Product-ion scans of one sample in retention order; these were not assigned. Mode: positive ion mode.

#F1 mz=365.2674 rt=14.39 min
"m/z","Intensität (%)"
"365.267","100"
"365.194","31"

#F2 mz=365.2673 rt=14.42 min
"m/z","Intensität (%)"
"365.267","100"
"365.194","21"

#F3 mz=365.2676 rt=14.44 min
"m/z","Intensität (%)"
"365.267","100"
"365.194","23"

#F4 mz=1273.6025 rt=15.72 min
"m/z","Intensität (%)"
"637.305","100"
"1273.602","48"
"638.308","36"
"581.243","15"
"639.312","7"
"582.247","4"

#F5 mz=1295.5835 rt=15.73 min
"m/z","Intensität (%)"
"659.287","100"
"1295.581","61"
"660.292","34"
"977.935","16"
"977.433","16"
"978.437","10"
"661.295","6"
"637.307","5"
"1293.597","4"
"978.943","4"
"1293.095","3"
"638.309","3"

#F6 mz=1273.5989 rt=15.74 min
"m/z","Intensität (%)"
"637.306","100"
"1273.602","54"
"581.243","40"
"638.309","35"
"582.248","12"
"639.312","7"
"525.181","2"
"583.247","2"

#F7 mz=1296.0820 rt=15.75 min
"m/z","Intensität (%)"
"659.287","100"
"660.291","34"
"1296.082","30"
"977.936","16"
"977.434","15"
"978.437","9"
"661.294","8"
"978.940","4"
"637.306","4"
"1293.604","3"
"659.787","3"
"1294.104","3"

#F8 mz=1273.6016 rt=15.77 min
"m/z","Intensität (%)"
"637.305","100"
"1273.600","64"
"581.243","40"
"638.309","33"
"582.246","12"
"639.311","6"
"583.250","2"
"525.180","2"

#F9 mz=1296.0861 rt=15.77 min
"m/z","Intensität (%)"
"659.288","100"
"1296.083","37"
"660.290","34"
"977.937","21"
"977.432","17"
"978.438","12"
"661.295","7"
"978.936","4"
"637.305","3"
"1293.597","3"
"1294.105","2"
"659.789","2"

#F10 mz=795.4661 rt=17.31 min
"m/z","Intensität (%)"
"300.196","100"
"301.199","19"
"795.468","18"

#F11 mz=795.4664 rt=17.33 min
"m/z","Intensität (%)"
"300.196","100"
"795.467","22"
"301.199","19"

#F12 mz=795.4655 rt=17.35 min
"m/z","Intensität (%)"
"300.196","100"
"795.467","23"
"301.199","19"
"302.204","2"

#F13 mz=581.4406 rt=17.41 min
"m/z","Intensität (%)"
"111.044","100"
"227.202","39"
"209.191","25"
"83.049","13"
"191.180","11"
"112.048","6"
"135.116","5"
"228.205","5"
"97.100","5"
"210.194","5"
"121.101","4"

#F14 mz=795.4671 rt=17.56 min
"m/z","Intensität (%)"
"300.196","100"
"795.469","22"
"301.200","20"
"302.203","2"

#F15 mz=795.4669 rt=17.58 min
"m/z","Intensität (%)"
"300.196","100"
"795.467","20"
"301.200","18"

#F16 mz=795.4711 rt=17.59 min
"m/z","Intensität (%)"
"300.196","100"
"301.200","18"
"795.466","17"

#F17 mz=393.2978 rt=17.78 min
"m/z","Intensität (%)"
"393.297","100"
"149.024","42"
"167.034","7"
"150.026","6"
"71.085","3"

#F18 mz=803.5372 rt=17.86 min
"m/z","Intensität (%)"
"413.266","100"
"414.271","25"
"301.141","12"
"415.272","4"
"300.197","3"
"171.005","2"

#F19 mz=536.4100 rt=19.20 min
"m/z","Intensität (%)"
"268.170","100"
"269.173","19"
"184.075","12"
"183.068","12"
"197.083","5"
"198.091","3"

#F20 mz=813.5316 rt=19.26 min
"m/z","Intensität (%)"
"813.532","100"
"315.105","35"
"521.416","16"
"522.418","7"
"667.473","7"
"333.116","5"

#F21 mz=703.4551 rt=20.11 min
"m/z","Intensität (%)"
"703.452","100"
"563.502","2"
"137.069","1"
"701.425","1"

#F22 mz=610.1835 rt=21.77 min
"m/z","Intensität (%)"
"355.071","100"
"610.184","91"
"73.047","83"
"221.085","54"
"285.010","51"
"267.000","39"
"281.052","38"
"149.046","37"
"299.063","36"
"239.096","35"
"147.066","34"
"356.072","30"
"357.069","15"
"400.986","12"
"167.056","10"
"282.053","10"
"300.063","10"
"222.086","10"
"286.010","9"
"418.996","8"
"268.002","8"
"74.049","7"
"326.966","6"
"577.125","6"
"344.979","6"
"240.096","6"
"268.980","6"
"225.044","6"
"287.010","5"
"148.067","5"
"150.046","5"
"207.034","5"
"223.083","4"
"371.101","4"
"200.953","4"
"301.060","4"

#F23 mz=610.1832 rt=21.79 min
"m/z","Intensität (%)"
"355.070","100"
"610.183","86"
"73.047","58"
"221.085","47"
"267.000","38"
"285.010","36"
"281.052","31"
"147.066","30"
"149.045","29"
"356.070","29"
"299.063","28"
"239.096","27"
"357.068","13"
"400.985","11"
"286.011","8"
"282.051","8"
"300.063","8"
"222.086","8"
"418.996","7"
"267.999","7"
"167.056","6"
"344.979","5"
"225.044","5"
"371.101","5"
"401.984","5"
"268.985","5"
"577.127","5"
"326.966","5"
"207.032","5"
"240.097","4"
"74.047","4"
"223.082","4"
"148.068","4"
"283.049","4"
"150.047","3"
"287.008","3"

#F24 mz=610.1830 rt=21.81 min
"m/z","Intensität (%)"
"355.070","100"
"73.047","97"
"610.184","70"
"221.085","68"
"267.000","55"
"281.052","52"
"285.010","51"
"147.066","45"
"299.063","39"
"149.045","36"
"239.096","35"
"356.071","29"
"400.985","17"
"357.069","14"
"268.000","14"
"222.086","13"
"282.053","11"
"300.064","10"
"286.011","10"
"418.995","9"
"326.967","9"
"167.056","8"
"225.044","7"
"268.982","7"
"240.097","7"
"207.033","7"
"344.977","6"
"401.986","6"
"148.066","6"
"74.048","6"
"223.082","6"
"415.038","5"
"577.126","5"
"301.061","5"
"287.009","4"
"150.046","4"

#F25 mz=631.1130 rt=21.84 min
"m/z","Intensität (%)"
"631.112","100"

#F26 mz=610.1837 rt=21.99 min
"m/z","Intensität (%)"
"355.071","100"
"610.185","91"
"73.047","80"
"221.085","49"
"266.999","40"
"285.010","39"
"149.046","37"
"147.067","36"
"239.096","35"
"299.064","34"
"356.072","33"
"281.051","31"
"357.069","17"
"400.987","12"
"167.056","11"
"286.010","10"
"418.996","10"
"282.054","9"
"222.086","9"
"267.999","8"
"300.063","8"
"240.097","8"
"415.038","7"
"287.012","6"
"225.044","6"
"344.979","6"
"326.967","6"
"74.048","5"
"148.067","5"

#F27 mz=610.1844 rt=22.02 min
"m/z","Intensität (%)"
"355.071","100"
"610.183","97"
"73.047","73"
"285.011","51"
"221.086","45"
"267.000","37"
"299.062","36"
"281.052","35"
"149.046","32"
"239.096","30"
"356.072","30"
"147.067","27"
"357.071","18"
"400.985","13"
"282.053","11"
"167.055","10"
"286.013","10"
"344.979","9"
"300.063","9"
"222.087","8"
"268.000","7"
"418.997","6"
"200.954","5"

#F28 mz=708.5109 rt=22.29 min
"m/z","Intensität (%)"
"708.510","100"
"495.267","94"
"663.453","66"
"551.329","49"
"496.269","27"
"664.454","25"
"439.204","19"
"552.331","16"
"607.389","13"
"440.206","7"
"665.460","7"
"608.395","5"
"706.481","5"
"497.272","4"

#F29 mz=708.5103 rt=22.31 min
"m/z","Intensität (%)"
"708.510","100"
"495.267","86"
"663.453","65"
"551.330","44"
"439.204","27"
"496.268","27"
"664.457","25"
"552.334","17"
"607.392","14"
"665.458","6"
"608.394","5"
"497.272","5"
"440.207","5"
"706.147","5"
"706.819","4"
"706.483","4"

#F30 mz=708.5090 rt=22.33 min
"m/z","Intensität (%)"
"708.511","100"
"495.267","91"
"663.453","73"
"551.330","47"
"664.457","28"
"496.270","26"
"439.204","21"
"552.331","17"
"607.390","14"
"383.142","6"
"440.209","6"
"608.393","6"
"665.457","5"
"706.481","5"

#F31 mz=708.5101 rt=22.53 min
"m/z","Intensität (%)"
"708.510","100"
"495.266","90"
"663.452","61"
"551.328","45"
"664.456","27"
"496.270","27"
"439.205","18"
"552.333","16"
"607.392","14"
"440.208","7"
"608.394","6"
"665.461","5"
"497.273","5"
"383.143","4"

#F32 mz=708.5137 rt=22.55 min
"m/z","Intensität (%)"
"708.510","100"
"495.267","99"
"663.453","71"
"551.329","50"
"496.272","28"
"664.457","26"
"439.205","23"
"552.333","16"
"607.393","12"
"440.207","6"
"665.462","6"
"608.396","5"
"567.498","5"
"383.143","5"
"497.273","4"
"553.334","3"

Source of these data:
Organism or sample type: Burkholderia thailandensis
MS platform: impact II
Material: bacterial culture extract
Keywords: microbeMAAST, Burkholderia, Virbrio
MassIVE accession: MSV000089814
